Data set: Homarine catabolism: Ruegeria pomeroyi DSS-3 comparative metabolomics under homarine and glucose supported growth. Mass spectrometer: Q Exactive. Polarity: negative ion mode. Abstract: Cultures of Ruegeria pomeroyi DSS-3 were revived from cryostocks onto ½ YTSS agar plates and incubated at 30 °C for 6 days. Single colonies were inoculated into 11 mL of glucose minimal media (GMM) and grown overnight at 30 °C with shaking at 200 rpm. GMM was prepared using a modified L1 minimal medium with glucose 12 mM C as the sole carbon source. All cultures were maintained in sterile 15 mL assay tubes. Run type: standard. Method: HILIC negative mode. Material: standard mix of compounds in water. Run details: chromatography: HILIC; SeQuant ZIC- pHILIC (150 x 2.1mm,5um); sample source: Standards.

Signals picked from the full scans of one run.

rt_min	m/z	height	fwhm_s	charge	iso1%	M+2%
7.40	157.0511	2.1e5	11	1	15	-
7.40	147.0666	1.9e5	10	-	-	-
7.40	173.0823	1.3e5	10	-	-	-
7.40	146.0714	1.3e5	10	-	-	-
7.40	198.0779	1.1e5	7	-	-	-
7.40	134.0713	1.1e5	10	-	-	-
7.40	314.0857	1.0e5	27	-	-	-
7.40	173.0460	9.6e4	5	-	-	-
7.40	146.0350	8.6e4	13	-	-	-
7.40	133.0396	8.4e4	5	-	-	-
7.40	160.0507	8.2e4	9	-	-	-
7.40	162.0776	8.2e4	14	-	-	-
7.40	185.0824	8.2e4	7	-	-	-
7.40	90.0085	8.2e4	10	-	-	-
7.40	213.0887	7.6e4	14	-	-	-
7.40	161.0824	7.5e4	19	-	-	-
7.40	187.0617	7.4e4	19	-	-	-
7.40	210.0781	6.9e4	9	-	-	-
7.40	200.0936	6.9e4	20	-	-	-
7.40	184.0620	6.0e4	13	-	-	-
7.40	164.0820	5.9e4	8	-	-	-
7.40	156.0557	5.7e4	10	-	-	-
7.40	228.0887	5.4e4	4	-	-	-
7.40	89.0133	5.1e4	23	-	-	-
7.40	183.0669	4.9e4	17	-	-	-
7.40	237.0891	4.6e4	6	-	-	-
7.40	230.1045	4.4e4	7	-	-	-
7.40	377.0814	4.3e4	24	-	-	-
7.40	169.0511	4.2e4	8	-	-	-
7.40	179.0566	4.0e4	10	-	-	-
7.40	200.0573	3.8e4	6	-	-	-
7.42	186.0778	2.4e5	7	-	-	-
7.42	108.0191	1.2e5	10	-	-	-
7.42	172.0620	1.1e5	5	-	-	-
7.42	84.0191	7.3e4	29	-	-	-
7.42	174.0776	6.8e4	9	-	-	-
7.42	110.0429	6.3e4	6	-	-	-
7.42	203.0932	6.1e4	12	-	-	-
7.42	201.0774	6.0e4	9	-	-	-
7.42	243.0998	5.7e4	8	-	-	-
7.42	98.0347	5.5e4	8	-	-	-
7.42	115.0502	4.5e4	5	-	-	-
7.42	92.0323	4.3e4	6	-	-	-
7.42	193.0724	4.2e4	14	-	-	-
7.43	142.0499	2.4e5	38	-	-	-
7.45	214.0813	9.8e4	5	-	-	-
7.45	76.9868	9.4e4	14	-	-	-
7.45	69.0081	9.3e4	8	-	-	-
7.45	204.0886	6.6e4	28	-	-	-
7.45	104.0242	5.9e4	6	-	-	-
7.45	107.0369	5.3e4	17	-	-	-
7.45	83.0126	5.2e4	13	-	-	-
7.45	94.0034	4.4e4	14	-	-	-
7.46	172.0096	6.3e4	15	-	-	-
7.46	103.0388	3.7e4	23	-	-	-
7.48	466.0687	1.4e5	18	-	-	-
7.48	355.0992	6.3e4	50	-	-	-
7.51	61.0168	7.9e4	12	-	-	-
7.52	146.0238	4.5e4	56	-	-	-
7.54	293.1073	3.1e5	45	-	-	-
7.54	202.0719	1.5e5	37	-	-	-
7.54	206.0464	4.9e4	60	-	-	-
7.56	123.0552	2.9e5	11	-	-	-
7.56	121.0396	1.2e5	6	-	-	-
7.56	144.0556	1.2e5	6	-	-	-
7.56	76.9868	9.6e4	6	-	-	-
7.56	225.0890	7.2e4	36	-	-	-
7.56	184.0621	5.7e4	13	-	-	-
7.56	158.0715	5.5e4	8	-	-	-
7.56	87.0188	5.3e4	18	-	-	-
7.56	128.0091	4.3e4	44	-	-	-
7.57	131.0353	2.0e5	8	-	-	-
7.57	93.0082	9.1e4	18	-	-	-
7.57	191.0932	5.4e4	15	-	-	-
7.57	137.9856	4.7e4	28	-	-	-
7.57	191.0567	4.5e4	7	-	-	-
7.59	228.0887	5.7e4	5	-	-	-
7.59	89.0133	4.5e4	14	-	-	-
7.62	140.9852	4.3e4	26	-	-	-
7.63	174.0665	4.0e4	8	-	-	-
7.65	61.0044	4.0e4	6	-	-	-
7.65	325.1842	4.0e4	32	-	-	-
7.66	226.8502	4.2e4	13	-	-	-
7.69	61.0168	9.5e4	8	-	-	-
7.69	122.9664	4.9e4	36	-	-	-
7.71	61.0007	2.3e5	47	-	-	-
7.71	171.1018	3.9e4	14	-	-	-
7.72	102.0548	1.2e5	157	-	-	-
7.72	214.0811	1.2e5	6	-	-	-
7.72	61.0272	4.2e4	6	-	-	-
7.74	66.0085	1.8e5	5	-	-	-
7.74	164.0344	7.7e4	42	-	-	-
7.74	94.0034	4.6e4	6	-	-	-
7.74	210.0781	4.4e4	5	-	-	-
7.74	137.0459	4.0e4	6	-	-	-
7.74	140.0455	3.9e4	9	-	-	-
7.74	155.9461	3.7e4	18	-	-	-
7.75	169.0975	8.5e4	22	-	-	-
7.75	84.0272	5.0e4	30	-	-	-
7.79	178.0713	2.3e5	17	-	-	-
7.82	383.1685	5.6e4	12	-	-	-
7.83	78.9176	2.2e5	5	-	-	-
7.83	116.0705	1.8e5	15	-	-	-
7.85	96.9762	2.0e5	189	-	-	-
7.86	80.9156	3.5e5	6	-	-	-
7.86	61.0044	4.3e4	10	-	-	-
7.86	187.0970	4.0e4	27	-	-	-
7.88	213.0736	1.4e5	8	-	-	-
7.88	142.9162	7.1e4	9	-	-	-
7.88	201.0773	6.9e4	29	-	-	-
7.88	203.0932	6.0e4	5	-	-	-
7.88	76.0109	5.7e4	15	-	-	-
7.88	183.0671	4.6e4	6	-	-	-
7.88	254.8818	4.3e4	15	-	-	-
7.88	267.0738	4.2e4	19	-	-	-
7.89	288.0714	1.8e5	18	-	-	-
7.89	226.8465	4.1e4	17	-	-	-
7.91	78.9176	3.6e5	12	-	-	-
7.91	140.9182	8.6e4	7	-	-	-
7.91	267.0863	7.6e4	17	-	-	-
7.91	555.1676	5.9e4	15	-	-	-
7.94	252.8840	4.1e4	6	-	-	-
7.94	169.8488	4.0e4	13	-	-	-
7.96	533.1859	8.7e4	13	-	-	-
7.96	477.1770	5.6e4	16	-	-	-
7.97	116.9274	3.3e5	101	-	-	-
7.97	350.0718	1.6e5	17	-	-	-
7.97	165.0184	1.3e5	66	-	-	-
7.97	328.0637	9.0e4	17	-	-	-
7.97	306.0696	3.9e4	9	-	-	-
7.97	112.0141	3.8e4	48	-	-	-
7.99	268.0949	5.2e4	19	-	-	-
7.99	150.0299	4.9e4	15	-	-	-
8.00	163.0059	1.2e5	10	-	-	-
8.02	71.0126	1.4e5	17	-	-	-
8.05	96.9589	4.5e4	23	-	-	-
8.05	129.0294	3.8e4	15	-	-	-
8.06	173.9567	1.4e5	25	-	-	-
8.06	242.1036	5.0e4	39	-	-	-
8.06	241.0841	3.7e4	8	-	-	-
8.08	132.0193	4.1e4	14	-	-	-
8.08	140.9645	3.7e4	11	-	-	-
8.09	154.9464	3.6e5	54	-	-	-
8.09	162.9592	6.1e4	13	-	-	-
8.09	228.9314	4.2e4	12	-	-	-
8.11	148.0506	3.3e5	12	-	-	-
8.11	130.0400	2.8e5	15	-	-	-
8.11	159.0667	2.6e5	12	-	-	-
8.11	124.0505	2.2e5	7	-	-	-
8.11	157.0510	2.1e5	16	-	-	-
8.11	107.0239	1.7e5	15	-	-	-
8.11	95.0238	1.6e5	7	-	-	-
8.11	144.0557	1.4e5	5	-	-	-
8.11	119.0239	9.2e4	5	-	-	-
8.11	187.0618	8.3e4	18	-	-	-
8.11	160.0508	8.1e4	12	-	-	-
8.11	184.0620	7.4e4	8	-	-	-
8.11	210.0781	7.0e4	15	-	-	-
8.11	165.0773	6.8e4	27	-	-	-
8.11	98.0347	5.9e4	18	-	-	-
8.11	191.0932	5.8e4	28	-	-	-
8.11	174.0775	5.5e4	19	-	-	-
8.11	120.0191	5.4e4	8	-	-	-
8.11	155.9460	5.2e4	30	-	-	-
8.11	191.0568	4.7e4	22	-	-	-
8.11	138.0299	4.6e4	19	-	-	-
8.11	188.9388	4.5e4	17	-	-	-
8.11	204.0886	4.5e4	13	-	-	-
8.11	137.0458	4.4e4	9	-	-	-
8.11	158.0715	4.4e4	18	-	-	-
8.11	128.0090	4.4e4	5	-	-	-
8.11	237.0891	4.1e4	7	-	-	-
8.11	229.0839	3.7e4	7	-	-	-
8.13	92.0242	3.5e5	16	-	-	-
8.13	136.0505	2.9e5	15	-	-	-
8.13	131.0352	2.9e5	8	-	-	-
8.13	163.0616	2.8e5	12	-	-	-
8.13	171.0668	2.7e5	13	-	-	-
8.13	133.0508	2.6e5	15	-	-	-
8.13	118.0399	2.4e5	16	-	-	-
8.13	122.0348	2.3e5	7	-	-	-
8.13	66.0085	2.1e5	5	-	-	-
8.13	186.0778	2.1e5	12	-	-	-
8.13	147.0666	2.0e5	5	-	-	-
8.13	138.0662	1.7e5	11	-	-	-
8.13	175.0617	1.7e5	10	-	-	-
8.13	162.0664	1.6e5	9	-	-	-
8.13	172.0620	1.4e5	8	-	-	-
8.13	173.0824	1.3e5	12	-	-	-
8.13	177.0773	1.3e5	12	-	-	-
8.13	149.0459	1.2e5	12	-	-	-
8.13	189.0774	1.2e5	8	-	-	-
8.13	99.0188	1.2e5	19	-	-	-
8.13	146.0714	1.2e5	11	-	-	-
8.13	93.0082	1.2e5	10	-	-	-
8.13	198.0779	1.1e5	11	-	-	-
8.13	76.9868	1.0e5	3	-	-	-
8.13	96.0554	9.8e4	8	-	-	-
8.13	135.0665	9.3e4	15	-	-	-
8.13	134.0713	9.0e4	7	-	-	-
